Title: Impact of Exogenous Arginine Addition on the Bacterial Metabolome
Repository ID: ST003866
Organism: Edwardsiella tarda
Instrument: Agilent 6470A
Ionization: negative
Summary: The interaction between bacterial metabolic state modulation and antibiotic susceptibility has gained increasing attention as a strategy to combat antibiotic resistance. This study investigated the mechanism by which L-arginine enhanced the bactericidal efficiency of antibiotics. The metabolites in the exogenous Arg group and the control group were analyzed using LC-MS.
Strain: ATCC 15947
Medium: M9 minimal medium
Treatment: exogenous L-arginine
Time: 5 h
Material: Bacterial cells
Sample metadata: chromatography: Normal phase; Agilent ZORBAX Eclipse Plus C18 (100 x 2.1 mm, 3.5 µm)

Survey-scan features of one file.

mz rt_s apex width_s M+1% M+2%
159.978 584 3.3e5 46 - -
476.278 585 5.1e5 7 - -
130.937 585 3.3e5 10 - -
226.965 586 2.1e6 47 - -
447.251 586 5.6e5 7 - -
321.204 586 4.6e5 5 - -
113.008 587 7.0e5 10 - -
115.944 587 5.2e5 10 - -
130.972 587 4.4e5 10 - -
551.260 588 3.3e5 6 - -
409.236 590 2.0e6 8 23 -
112.962 592 8.1e5 21 - -
327.232 592 3.4e5 4 - -
463.246 592 4.9e5 7 - -
592.290 592 3.2e5 11 - -
365.246 593 8.6e5 5 26 30
604.289 594 2.6e6 11 31 -
636.315 594 1.9e6 10 31 -
628.284 594 1.2e6 5 29 -
123.077 594 8.6e5 4 - -
337.205 595 4.5e5 6 - -
592.234 595 3.7e5 4 - -
696.272 595 6.0e5 5 32 -
658.297 595 3.3e5 13 - -
506.323 596 8.6e5 4 31 -
421.251 596 6.2e5 10 - -
654.362 597 6.2e5 6 41 -
496.295 597 4.8e5 4 - -
115.915 597 4.3e5 12 - -
339.199 597 1.2e6 11 21 -
123.818 597 1.2e6 6 - -
631.248 597 9.2e5 7 32 -
113.008 597 6.7e5 7 - -
115.898 597 5.7e5 16 - -
699.236 597 4.6e5 7 - -
123.821 597 4.4e5 6 - -
130.937 598 4.0e5 11 - -
600.292 599 4.0e5 7 - -
495.062 599 3.4e5 5 - -
480.309 600 6.9e5 4 - -
130.949 601 7.1e5 8 - -
118.925 601 1.1e6 32 - -
495.293 601 7.1e5 3 - -
459.368 602 5.1e5 9 - -
130.937 602 3.9e5 12 - -
576.294 602 2.0e6 8 31 -
157.010 602 6.8e5 107 - -
606.303 602 3.7e5 13 - -
608.320 603 1.8e6 7 31 -
638.331 603 3.6e5 15 - -
409.236 604 1.2e6 8 - -
279.232 604 8.9e5 5 - -
347.220 604 5.6e5 5 - -
558.283 604 3.2e5 8 - -
115.926 604 3.2e5 5 - -
493.209 605 1.1e6 9 26 32
577.325 605 4.9e5 5 - -
224.797 605 3.7e5 7 - -
592.325 606 1.3e6 20 36 -
118.925 606 1.0e6 3 - -
109.066 606 5.6e5 9 - -
633.197 606 5.2e5 11 38 -
961.481 606 4.2e5 6 - -
391.001 606 3.5e5 99 - -
617.219 606 3.3e5 9 - -
244.985 606 3.2e5 101 - -
696.271 607 1.4e6 5 42 -
775.189 607 1.3e6 9 28 -
113.007 607 6.8e5 5 - -
843.176 607 6.3e5 9 35 -
115.943 607 5.9e5 4 - -
535.176 607 5.5e5 6 - -
565.209 607 4.5e5 8 - -
423.007 607 4.4e5 58 - -
628.284 607 2.8e6 5 34 -
928.570 607 2.4e6 3 56 20
707.202 607 2.2e6 10 30 -
123.077 607 2.1e6 5 - -
109.064 607 1.6e6 8 - -
871.513 607 1.3e6 5 41 17
592.234 607 1.1e6 4 33 -
185.021 607 1.0e6 9 - -
764.259 607 9.5e5 4 - -
893.494 607 8.0e5 6 45 -
950.550 607 8.0e5 3 49 -
123.080 607 7.3e5 5 - -
589.183 607 5.7e5 9 - -
123.328 607 5.5e5 5 - -
520.227 607 5.4e5 6 - -
125.810 607 4.9e5 9 - -
435.847 607 4.6e5 6 - -
985.628 607 4.4e5 2 71 -
167.010 607 4.4e5 7 - -
503.032 607 4.2e5 7 - -
550.268 607 4.1e5 5 - -
622.335 607 3.6e5 12 - -
465.017 607 3.5e5 24 - -
123.082 607 3.5e5 2 - -
463.246 608 8.7e5 9 20 -
436.416 608 7.0e5 4 - -
